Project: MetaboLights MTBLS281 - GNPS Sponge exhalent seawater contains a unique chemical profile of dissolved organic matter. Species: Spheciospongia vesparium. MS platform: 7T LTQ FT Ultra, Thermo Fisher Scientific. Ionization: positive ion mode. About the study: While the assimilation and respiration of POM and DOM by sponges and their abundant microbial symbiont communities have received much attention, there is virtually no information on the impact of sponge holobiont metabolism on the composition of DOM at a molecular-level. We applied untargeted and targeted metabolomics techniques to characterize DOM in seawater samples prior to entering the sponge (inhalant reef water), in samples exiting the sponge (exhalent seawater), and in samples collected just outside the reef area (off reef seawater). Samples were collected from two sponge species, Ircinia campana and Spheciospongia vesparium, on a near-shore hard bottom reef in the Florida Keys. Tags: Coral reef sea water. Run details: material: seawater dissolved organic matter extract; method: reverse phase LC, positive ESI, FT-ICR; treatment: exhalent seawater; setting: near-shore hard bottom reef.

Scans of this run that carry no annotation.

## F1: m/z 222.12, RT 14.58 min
Dominant: [165.9904; 204.0409]
Intermediate: [138.0625; 148.0923; 165.0011]
Minor: [88.0076; 116.0437; 129.9972; 137.0805; 162.0813; 162.9904; 164.0469; 176.1658; 179.0471; 180.0864; 194.1400; 202.9957; 205.0643]

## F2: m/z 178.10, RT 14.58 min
Dominant: [96.9753; 124.9921]
Intermediate: [82.8978; 107.0143; 142.0637]
Minor: [54.9702; 68.9136; 80.9383; 87.9616; 100.0057; 123.9940; 160.0278; 161.0528; 178.1024]

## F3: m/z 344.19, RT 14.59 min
Dominant: [216.1051; 326.1127]
Intermediate: [327.0775]
Minor: [262.0644; 281.0666; 282.1315; 284.1632; 298.1479; 298.9473; 308.0076; 316.1019]

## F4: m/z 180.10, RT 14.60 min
Dominant: [96.9539; 124.9997]
Intermediate: [82.9641; 142.0711; 152.1078; 162.0596]
Minor: [67.0183; 68.9415; 80.9660; 86.0081; 107.1184; 133.8253; 137.9964; 162.9462]

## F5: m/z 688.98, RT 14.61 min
Dominant: [670.1765; 671.1481]
Intermediate: [634.1523; 643.1478; 652.1787; 653.0110; 661.2642; 667.2522]
Minor: [301.3159; 372.9850; 561.3398; 624.2858; 625.9827; 643.7066; 644.4989; 645.3031; 657.2831; 679.7466]

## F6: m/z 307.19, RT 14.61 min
Dominant: [289.0701]
Intermediate: [261.0966; 271.1179]
Minor: [179.2290; 207.0357; 219.1845; 243.0101; 245.0128; 247.0087; 249.0131; 251.0600; 262.0111; 263.2123; 279.0789; 289.9153]

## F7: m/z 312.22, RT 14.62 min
Dominant: [266.9825; 294.0730]
Intermediate: [248.1602; 252.1857; 276.0056; 284.2908; 294.9841]
Minor: [199.2487; 228.1929; 238.0403; 241.1271; 248.8712; 253.2029; 266.0088; 268.2473; 277.1705]

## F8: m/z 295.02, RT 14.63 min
Dominant: [277.0279]
Intermediate: [235.0253; 237.0070; 249.1140; 259.1212; 276.1630]
Minor: [107.0945; 130.9874; 149.0366; 167.0516; 209.1170; 217.2265; 248.0968; 250.1117; 251.2531; 253.0958; 267.0308]

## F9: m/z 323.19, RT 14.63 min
Dominant: [305.1030]
Intermediate: [235.0865; 277.1144; 287.0164]
Minor: [177.1085; 249.0579; 258.9280; 261.0807; 263.0153; 269.1759; 278.0821; 280.9927; 291.2206; 295.1155; 306.1522]

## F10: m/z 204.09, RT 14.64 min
Dominant: [125.9723; 186.0227]
Intermediate: [138.0306; 167.9173; 176.0719]
Minor: [144.0623; 161.0951; 162.0741; 189.0013]

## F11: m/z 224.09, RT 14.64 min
Dominant: [192.0729; 206.0470]
Intermediate: [164.0071; 165.0913; 178.1183; 183.0001; 196.0972; 205.0532]
Minor: [125.0248; 125.9373; 149.0474; 150.0288; 163.1107; 166.1136; 177.0068; 193.0002; 195.1685; 207.0805]

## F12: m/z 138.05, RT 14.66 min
Dominant: [95.8729]
Intermediate: [96.8720; 110.0014; 119.9114; 120.9678]
Minor: [56.0486; 69.0360; 81.0129; 95.0064; 122.9564]

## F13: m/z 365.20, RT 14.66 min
Dominant: [347.0522]
Intermediate: [319.2682; 329.1116]
Minor: [301.0996; 303.1490; 305.1639; 311.2478; 320.1522; 321.0532; 333.0526; 337.1070; 346.1570; 348.1363]

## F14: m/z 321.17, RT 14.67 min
Dominant: [303.0802]
Intermediate: [233.1157; 275.1163; 285.1300]
Minor: [221.0035; 246.1918; 247.1736; 257.0901; 259.1637; 261.1144; 263.0399; 276.1622; 277.2452; 279.1072; 289.0334; 293.2409; 303.9987]

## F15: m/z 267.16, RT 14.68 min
Dominant: [203.0552; 249.0635]
Intermediate: [185.0471; 207.0408; 231.0649]
Minor: [182.9505; 192.9521; 197.0494; 208.9656; 211.1682; 217.0245; 221.0688; 223.1938; 225.2672; 235.2031; 239.0494; 250.0670]

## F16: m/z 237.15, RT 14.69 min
Dominant: [219.0740]
Intermediate: [177.1159; 179.0390; 191.0566; 209.0126]
Minor: [135.0757; 149.0007; 153.0872; 159.1201; 162.9935; 173.1710; 181.1338; 192.9666; 195.0645; 201.1019; 219.9313]

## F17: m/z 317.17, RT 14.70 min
Dominant: [299.0806]
Intermediate: [271.1012; 281.1216]
Minor: [243.0382; 252.9717; 257.1421; 272.1113; 273.1985; 275.1697; 289.2005; 300.1455]

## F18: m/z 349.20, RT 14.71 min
Dominant: [331.1107]
Intermediate: [303.1111; 313.1326]
Minor: [285.1909; 287.2765; 289.1824; 295.1062; 305.3130; 321.2278; 330.2642; 332.0506]

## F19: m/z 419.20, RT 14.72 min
Dominant: [401.0498]
Intermediate: [373.0680; 383.1259]
Minor: [292.1965; 315.1509; 337.3508; 355.1853; 357.1465; 359.3136; 365.1801; 374.2788; 375.3017; 400.1888; 402.0033]

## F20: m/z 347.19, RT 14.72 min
Dominant: [329.0864]
Intermediate: [301.0855; 311.0998]
Minor: [259.2040; 283.1674; 287.0387; 303.0742; 319.0908; 330.0192]

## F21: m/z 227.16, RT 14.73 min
Dominant: [209.0653]
Intermediate: [185.0002; 199.0833]
Minor: [148.9494; 166.9927; 168.0087; 168.9567; 171.1351; 181.0284; 183.0437; 195.0419; 210.0926; 211.9942]

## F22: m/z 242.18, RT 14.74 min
Dominant: [181.0374; 224.0544]
Intermediate: [196.1468; 214.1865; 225.0380]
Minor: [108.9834; 110.0302; 142.0562; 163.0689; 172.1667; 182.0532; 183.9823; 196.9969; 200.2102; 206.2406; 210.1159; 215.0937; 221.1244]

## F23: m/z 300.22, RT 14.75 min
Dominant: [241.1143]
Intermediate: [282.0821; 283.0581]
Minor: [254.1342; 255.1086; 272.1433]

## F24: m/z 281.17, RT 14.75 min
Dominant: [263.0270]
Intermediate: [221.0880; 235.1751; 245.1681]
Minor: [195.0999; 203.0266; 217.0033; 219.1629; 237.0744; 239.0099; 249.0517; 252.9242]

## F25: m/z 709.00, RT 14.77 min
Dominant: [691.1865]
Intermediate: [665.2941; 673.2582; 677.2370; 690.1746]
Minor: [556.1704; 562.5508; 580.3075; 581.5498; 583.1638; 610.5488; 628.7385; 650.5798; 654.9358; 659.2053; 664.6403; 672.2715; 681.3087]

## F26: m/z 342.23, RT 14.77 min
Dominant: [324.1747; 325.0622]
Intermediate: [279.0435; 296.1283; 297.0951; 306.1464; 307.1814; 314.1463]
Minor: [130.0675; 280.2343; 281.0409; 282.1844; 289.1848; 292.1496; 298.2642; 299.1258; 301.0601; 323.6714]

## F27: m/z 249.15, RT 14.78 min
Dominant: [231.0618]
Intermediate: [189.0432; 203.0623]
Minor: [161.0931; 175.0567; 179.0746; 185.1746; 187.0542; 193.0537; 205.1351; 207.0286; 213.0224; 221.1615]

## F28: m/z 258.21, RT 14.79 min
Dominant: [240.1066]
Intermediate: [198.0518; 212.0165; 213.0571; 214.1549; 216.1332; 230.1207; 240.9540]
Minor: [173.1493; 187.1182; 188.1707; 195.0266; 199.9366; 217.0222; 226.1909; 231.1225; 244.1369; 249.2001]

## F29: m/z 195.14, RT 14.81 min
Dominant: [177.0916]
Intermediate: [120.9172; 134.9666; 136.9713; 149.0452]
Minor: [122.9107; 153.1021; 159.0288; 167.0059]

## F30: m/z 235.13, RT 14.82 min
Dominant: [217.0452]
Intermediate: [175.1066; 179.0105; 189.0403; 193.0778; 205.0910; 207.0816]
Minor: [146.9425; 161.0615; 170.9991; 173.1429; 191.0796; 199.0476; 218.0808]

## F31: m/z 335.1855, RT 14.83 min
Dominant: [317.1703]
Intermediate: [289.1814; 299.1272]
Minor: [207.0610; 257.0584; 271.0970; 275.1116; 291.1361; 303.2362; 307.1660; 318.1009]

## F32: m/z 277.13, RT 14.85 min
Dominant: [202.9787; 259.0621]
Intermediate: [230.7945; 235.1466; 259.9158]
Minor: [157.0660; 175.0956; 177.2250; 213.1587; 215.2109; 217.1217; 219.1095; 221.1836; 230.1674; 233.1748; 241.1028; 245.1774; 249.0894]

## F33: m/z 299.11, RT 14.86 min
Dominant: [281.0250]
Intermediate: [210.9890; 225.1363; 239.1655; 253.2080; 263.0590; 271.0349; 280.1313]
Minor: [195.1118; 197.1341; 229.1708; 235.0412; 236.9378; 243.0586; 255.0365; 257.0692; 267.1686; 282.0255]

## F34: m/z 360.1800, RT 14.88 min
Dominant: [342.0403]
Intermediate: [314.2826; 319.0898; 341.1895; 343.0464]
Minor: [286.0979; 296.0675; 297.3043; 300.9443; 315.0745; 316.1883; 317.0938; 318.1983; 325.0908; 329.2634; 331.2454; 332.0040; 351.2245]

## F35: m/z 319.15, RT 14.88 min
Dominant: [301.0940]
Intermediate: [245.1492; 273.0695; 283.1008]
Minor: [191.1003; 207.1261; 217.0807; 254.9967; 259.0838; 261.0895; 277.1079; 291.2240]

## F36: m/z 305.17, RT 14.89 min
Dominant: [287.0368]
Intermediate: [245.1195; 259.1111; 261.0727; 269.0518]
Minor: [203.1336; 205.0643; 207.0975; 231.1632; 240.9585; 243.0649; 247.0460; 263.1525; 276.9771; 288.1512]

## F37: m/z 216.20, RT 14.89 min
Dominant: [198.0784]
Intermediate: [163.1254; 181.1854; 199.0487]
Minor: [174.0428; 174.9781; 180.0293; 188.1720]

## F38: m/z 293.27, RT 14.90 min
Dominant: [220.1451; 265.0913; 275.0550]
Intermediate: [219.0657; 247.0876; 257.0717]
Minor: [166.0497; 204.9937; 215.1701; 229.0019; 233.1878; 235.0813; 249.1626; 251.1133; 276.1033]

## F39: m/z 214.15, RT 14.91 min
Dominant: [196.0910]
Intermediate: [197.1014]
Minor: [157.9551; 168.0513; 170.1113; 171.9882; 172.8870; 178.1043; 186.1682]

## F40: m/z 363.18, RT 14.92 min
Dominant: [345.1010]
Intermediate: [317.0077; 326.9653]
Minor: [271.0781; 285.2751; 299.3127; 301.0254; 303.1526; 319.0794; 344.1439; 346.1273]

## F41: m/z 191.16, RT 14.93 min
Dominant: [114.9119; 172.9589]
Intermediate: [58.8913; 148.9922; 149.8264; 163.0869]
Minor: [100.9210; 117.1525; 121.0592; 131.0846; 133.0194; 135.0316; 144.9104; 147.0240; 159.0696; 167.9266; 175.1432]

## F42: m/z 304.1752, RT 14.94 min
Dominant: [286.0109]
Intermediate: [258.1608; 259.0653; 276.1431; 285.1136; 287.0538]
Minor: [242.2040; 244.0411; 245.1943; 246.0739; 250.1521; 259.9885; 261.0333; 262.1788; 262.9527; 268.1301; 274.2864; 277.0969]

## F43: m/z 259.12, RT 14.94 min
Dominant: [240.9889]
Intermediate: [155.0880; 172.8358; 213.0312; 231.0100]
Minor: [170.9857; 174.9828; 189.0086; 199.0468; 203.0770; 214.0615; 215.0341; 215.9949; 217.1021; 223.0102; 227.0164; 239.9610; 242.0109]

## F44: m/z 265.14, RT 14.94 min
Dominant: [247.0471]
Intermediate: [205.0522; 219.0293; 237.0060]
Minor: [163.1210; 177.1331; 187.1862; 191.0959; 195.0987; 201.1288; 203.1549; 207.1084; 209.1146; 221.0541; 223.0602; 229.0545; 248.1842]

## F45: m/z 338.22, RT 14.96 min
Dominant: [321.0244]
Intermediate: [302.8636; 320.0724]
Minor: [278.0588; 292.0362; 293.0647; 301.9872]

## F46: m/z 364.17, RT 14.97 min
Dominant: [179.0512; 346.1025]
Intermediate: [133.0280; 161.0536; 168.0577; 186.0164; 318.2619; 319.2302; 328.0909; 345.1848; 347.0588]
Minor: [139.9670; 230.2764; 304.2072; 317.2212; 329.0592; 336.1290]

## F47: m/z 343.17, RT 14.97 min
Dominant: [229.1340; 325.1171]
Intermediate: [297.0779]
Minor: [230.1393; 241.1862; 255.0731; 282.9895; 298.1753; 299.1295; 307.0484; 315.2464; 324.2794; 326.0666]

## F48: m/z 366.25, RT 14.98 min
Dominant: [321.0075; 348.1508; 349.0285]
Intermediate: [189.1058; 207.0993; 247.1527; 303.0587; 321.9792; 330.2271; 331.0114; 347.0660]
Minor: [284.9956; 292.2285; 306.1735; 312.1170; 320.0469; 329.0380; 338.1496]

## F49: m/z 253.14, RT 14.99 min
Dominant: [235.0719]
Intermediate: [207.0383]
Minor: [163.0794; 175.1174; 178.9889; 192.9536; 195.0204; 197.0603; 209.0068; 211.1094; 217.0260; 221.0618; 224.9789; 235.9481]

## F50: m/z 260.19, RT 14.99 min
Dominant: [241.9996]
Intermediate: [156.0586; 214.0250; 215.0874; 218.0803; 232.1931; 243.1703]
Minor: [159.1703; 188.1891; 189.1124; 198.2513; 200.1278; 201.0627; 202.0438; 216.0175; 233.0597; 237.7430; 241.2775]

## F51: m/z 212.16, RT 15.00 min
Dominant: [177.1438; 194.1132; 195.0164]
Intermediate: [149.0060; 158.9744]
Minor: [80.9687; 110.0538; 134.8919; 152.0480; 154.0021; 166.0206; 168.0057; 170.0650; 176.0439; 184.0740]

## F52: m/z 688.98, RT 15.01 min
Dominant: [670.2374; 671.2665]
Intermediate: [561.2662; 625.0990; 644.1218; 645.2198; 653.0785]
Minor: [330.2307; 444.0717; 533.1920; 555.0695; 606.4346; 616.1240; 616.8690; 627.2874; 639.2317; 644.6299; 652.0225]

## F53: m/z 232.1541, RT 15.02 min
Dominant: [215.1185]
Intermediate: [214.0537]
Minor: [172.1520; 174.1474; 186.1001; 190.1187; 200.0592; 203.9529]

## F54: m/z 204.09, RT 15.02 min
Dominant: [125.9283; 185.9870]
Intermediate: [138.0149; 167.9504]
Minor: [144.1827; 161.9521; 171.8213; 176.1133]

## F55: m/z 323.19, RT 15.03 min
Dominant: [305.0545]
Intermediate: [263.2268; 277.0834; 287.0986]
Minor: [217.0417; 221.0270; 239.0941; 259.0910; 261.1292; 265.1322; 278.1335; 279.1929; 281.0753; 291.0279; 295.1277; 306.0521]

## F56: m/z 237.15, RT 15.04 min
Dominant: [219.0831]
Intermediate: [159.0922; 176.9786; 191.0448; 195.1808]
Minor: [125.0580; 149.1267; 162.9437; 173.0279; 177.9583; 178.9804; 181.1098; 193.0334; 201.1251; 209.1606]

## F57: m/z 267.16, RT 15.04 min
Dominant: [249.0630]
Intermediate: [221.1078; 231.1374]
Minor: [189.2428; 203.1316; 206.9964; 209.1745; 211.0963; 223.2185; 224.9439; 239.1196; 250.0563]

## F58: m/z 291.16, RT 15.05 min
Dominant: [273.0861]
Intermediate: [231.0972; 245.0323]
Minor: [213.0313; 221.1498; 227.0717; 233.0476; 235.0260; 247.2080; 249.1556; 255.2646; 259.1579; 263.1641; 274.0548]

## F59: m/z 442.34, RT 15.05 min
Dominant: [424.1177; 425.1177]
Intermediate: [397.1831]
Minor: [379.0984; 381.2369; 399.1256; 406.1570; 406.9563; 410.0864; 415.0773]

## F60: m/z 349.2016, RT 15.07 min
Dominant: [331.0915]
Intermediate: [303.1153; 313.0426]
Minor: [260.9570; 274.7944; 285.1078; 287.0373; 289.1060; 295.0810; 304.0498; 305.2961; 321.0247; 330.1104; 332.1308]
